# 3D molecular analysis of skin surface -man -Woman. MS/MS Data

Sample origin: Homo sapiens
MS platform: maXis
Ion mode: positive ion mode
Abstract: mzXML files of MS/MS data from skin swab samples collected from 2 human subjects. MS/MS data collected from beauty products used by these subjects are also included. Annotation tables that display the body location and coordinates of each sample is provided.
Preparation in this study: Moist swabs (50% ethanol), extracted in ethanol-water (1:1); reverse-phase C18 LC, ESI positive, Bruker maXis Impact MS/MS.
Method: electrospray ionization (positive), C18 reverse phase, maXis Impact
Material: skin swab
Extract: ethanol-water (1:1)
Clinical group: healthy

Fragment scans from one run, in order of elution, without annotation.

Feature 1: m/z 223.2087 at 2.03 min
89.062	67
117.093	36
131.005	98
140.962	83
141.960	100
145.100	71
173.107	26
182.959	82
188.018	59
190.993	74
207.135	55
210.115	50
211.123	38
211.210	73

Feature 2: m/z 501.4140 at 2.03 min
162.799	44
165.911	10
171.942	26
187.005	100
223.102	48
248.991	54
266.855	77
301.071	69
319.338	59
321.019	52
343.123	48
379.070	61
408.244	28
413.253	87
426.483	57
441.309	85
495.013	48
495.424	28

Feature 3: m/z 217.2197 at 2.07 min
100.991	81
123.058	58
140.030	96
142.905	42
142.984	82
165.028	98
165.087	68
167.102	40
174.067	100
174.989	61
182.999	56
183.883	32
193.996	89
198.120	86

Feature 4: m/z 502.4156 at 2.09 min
169.047	69
225.106	30
252.909	38
259.915	74
275.059	59
303.125	49
317.078	64
331.064	61
334.789	8
341.238	75
341.286	21
347.953	49
367.979	66
368.946	59
380.070	70
385.395	54
409.101	56
413.244	69
417.893	80
419.175	59
442.261	46
444.037	100
468.117	88
493.592	69
496.665	48
499.173	51
500.134	61

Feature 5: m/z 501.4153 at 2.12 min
149.052	74
183.088	93
217.995	91
237.056	67
257.126	65
276.077	89
279.153	68
280.831	72
292.147	74
302.048	100
303.128	84
330.018	65
336.009	63
349.971	77
350.683	68
351.033	72
356.005	91
375.884	67
379.070	77
383.090	84
408.947	81
409.101	84
410.051	67
420.223	70
424.455	77
441.309	81
452.078	91
496.017	97

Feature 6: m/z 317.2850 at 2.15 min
133.030	52
135.041	41
138.921	47
139.043	57
139.160	16
141.065	64
144.987	57
150.023	47
180.029	44
189.048	47
195.056	64
197.075	91
201.105	22
205.049	48
209.080	100
221.084	53
227.088	53
228.095	42
231.125	47
235.087	42
246.045	48
256.122	38
263.088	48
272.291	23
280.985	31
281.098	41
282.103	41
315.216	41

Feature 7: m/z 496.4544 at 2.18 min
125.059	55
137.060	79
157.057	50
170.052	50
171.061	55
174.032	86
184.072	58
185.079	79
186.089	61
197.076	79
203.874	61
209.085	73
227.096	58
230.001	58
241.043	74
251.086	80
252.087	65
267.076	48
273.925	74
281.095	100
282.111	62
315.078	62
347.126	68
357.102	65
382.024	88
402.084	62
441.801	39
493.145	48

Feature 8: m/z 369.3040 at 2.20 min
170.996	91
181.053	91
211.068	70
227.054	64
233.063	85
235.285	79
250.967	72
272.091	45
277.090	72
279.762	98
315.336	15
322.014	47
325.006	32
329.967	60
333.133	100
338.048	98
340.107	79
358.115	77
366.116	87
367.099	45
367.167	77
367.221	94

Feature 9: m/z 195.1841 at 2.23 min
91.054	69
110.066	89
115.092	80
129.085	100
133.083	80
154.969	85
155.165	26
156.975	89
161.057	30
175.003	72
176.985	61
193.141	100

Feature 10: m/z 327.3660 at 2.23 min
133.090	36
137.070	43
146.070	48
162.194	5
169.042	48
176.131	49
177.109	53
183.013	55
185.080	54
194.873	52
207.069	9
227.195	42
244.220	34
247.145	48
265.152	49
267.125	56
268.072	79
285.025	44
285.274	100
286.276	22
287.699	20
309.197	43
318.755	46
325.164	40
325.246	66
325.706	11

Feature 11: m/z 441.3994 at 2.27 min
164.923	55
204.068	100
215.923	93
247.098	51
267.053	98
275.023	73
285.123	58
305.030	75
318.017	42
320.965	45
352.175	73
355.068	69
382.331	33
382.359	27
397.275	64
401.187	69
403.114	51

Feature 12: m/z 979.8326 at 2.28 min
126.038	25
177.191	23
185.040	23
282.993	34
323.988	30
340.981	27
361.100	23
369.106	28
378.842	30
414.078	37
440.811	23
441.174	27
453.039	23
490.939	27
501.153	100
502.155	28
502.982	23
625.103	27
661.077	31
678.980	32
685.112	23
775.027	23
791.310	29
829.107	26
855.189	31
869.687	30
884.975	30
944.229	25
